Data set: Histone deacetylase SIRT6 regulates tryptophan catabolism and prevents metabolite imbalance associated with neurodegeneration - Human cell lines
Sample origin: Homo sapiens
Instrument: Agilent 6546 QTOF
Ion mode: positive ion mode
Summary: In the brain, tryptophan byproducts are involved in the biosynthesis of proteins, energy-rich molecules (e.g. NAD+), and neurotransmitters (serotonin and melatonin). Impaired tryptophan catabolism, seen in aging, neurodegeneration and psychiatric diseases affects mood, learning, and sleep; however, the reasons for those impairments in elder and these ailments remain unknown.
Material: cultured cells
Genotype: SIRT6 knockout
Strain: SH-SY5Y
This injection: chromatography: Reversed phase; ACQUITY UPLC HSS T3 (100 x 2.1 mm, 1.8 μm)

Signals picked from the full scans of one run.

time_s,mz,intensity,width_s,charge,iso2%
557,968.133,2.7e4,19,2,-
557,929.369,2.7e4,18,1,-
557,893.740,2.6e4,16,2,-
557,930.128,2.5e4,15,-,-
557,895.164,2.5e4,13,-,-
557,968.215,2.5e4,18,-,-
557,929.848,2.4e4,15,1,-
557,968.840,2.3e4,20,-,-
557,967.925,2.2e4,21,2,-
557,829.865,2.1e4,14,2,-
557,929.528,2.0e4,15,-,-
557,805.957,2.0e4,45,-,-
557,873.339,2.0e4,23,-,-
557,893.855,1.9e4,10,2,-
557,862.816,1.9e4,10,-,-
558,968.882,2.4e4,19,-,-
558,983.925,2.1e4,39,-,-
558,832.749,1.9e4,10,-,-
558,994.438,1.8e4,9,-,-
558,969.508,1.8e4,9,-,-
558,895.851,1.8e4,9,-,-
558,893.893,1.7e4,13,2,-
559,863.896,2.2e4,14,-,-
559,910.948,1.8e4,38,-,-
560,309.055,1.2e5,5,-,-
560,264.144,3.6e4,8,-,-
560,830.540,1.8e4,20,-,-
562,297.090,1.4e5,5,-,-
562,500.089,1.3e5,6,1,-
562,558.047,5.0e4,5,-,-
562,718.167,4.7e4,5,-,-
563,983.848,2.2e4,36,-,-
563,285.278,1.8e4,212,-,-
564,205.060,1.4e5,5,-,-
564,805.182,2.4e4,19,-,-
564,948.713,2.3e4,36,-,-
564,781.472,2.2e4,33,-,-
564,916.000,2.1e4,29,-,-
564,915.965,1.9e4,44,-,-
564,948.926,1.8e4,15,-,-
565,885.601,3.0e4,38,-,-
565,948.785,2.8e4,34,-,-
565,885.533,2.5e4,36,-,-
565,948.856,2.4e4,40,-,-
565,805.274,2.4e4,38,-,-
565,983.777,1.7e4,31,-,-
567,179.104,5.5e4,6,-,-
567,885.633,3.3e4,39,-,-
567,916.206,2.7e4,36,-,-
567,805.153,2.4e4,41,-,-
567,885.500,2.4e4,43,-,-
567,781.441,2.2e4,24,-,-
567,983.887,2.1e4,40,-,-
567,857.226,1.9e4,34,-,-
567,759.345,1.8e4,11,-,-
567,885.767,1.8e4,36,2,-
567,781.413,1.7e4,21,-,-
567,952.037,1.7e4,34,-,-
568,857.065,3.2e4,35,-,-
568,830.342,3.0e4,45,-,-
568,857.129,2.7e4,33,-,-
568,916.138,2.7e4,34,-,-
568,857.162,2.7e4,35,-,-
568,916.173,2.5e4,36,-,-
568,916.069,2.4e4,40,-,-
568,885.700,2.3e4,28,-,-
568,983.813,2.2e4,31,-,-
568,805.091,2.2e4,35,-,-
568,805.063,2.1e4,34,-,-
568,856.968,2.1e4,43,-,-
568,781.527,2.0e4,18,-,-
568,759.289,2.0e4,35,-,-
568,948.641,2.0e4,50,1,-
568,885.466,1.9e4,20,3,-
568,759.173,1.8e4,24,-,-
569,167.107,3.8e4,5,-,-
569,885.568,3.3e4,31,-,-
569,830.313,3.3e4,28,-,-
569,830.252,3.1e4,33,-,-
569,830.285,2.9e4,35,-,-
569,857.000,2.7e4,41,-,-
569,983.961,2.3e4,33,-,-
569,916.274,2.1e4,23,-,-
569,759.202,2.1e4,13,-,-
569,916.241,2.1e4,41,-,-
569,781.649,1.8e4,33,-,-
569,759.258,1.8e4,23,-,-
570,317.193,1.1e5,5,-,-
570,857.032,3.0e4,41,-,-
570,857.097,2.8e4,39,-,-
570,916.103,2.7e4,40,-,-
570,781.501,2.3e4,44,-,-
570,857.194,2.3e4,41,-,-
570,805.305,2.2e4,34,-,-
570,984.000,2.1e4,33,-,-
570,948.931,1.8e4,41,-,-
570,984.037,1.8e4,24,-,-
572,130.122,9.6e4,5,-,-
572,805.213,2.8e4,33,-,-
572,916.033,2.8e4,38,-,-
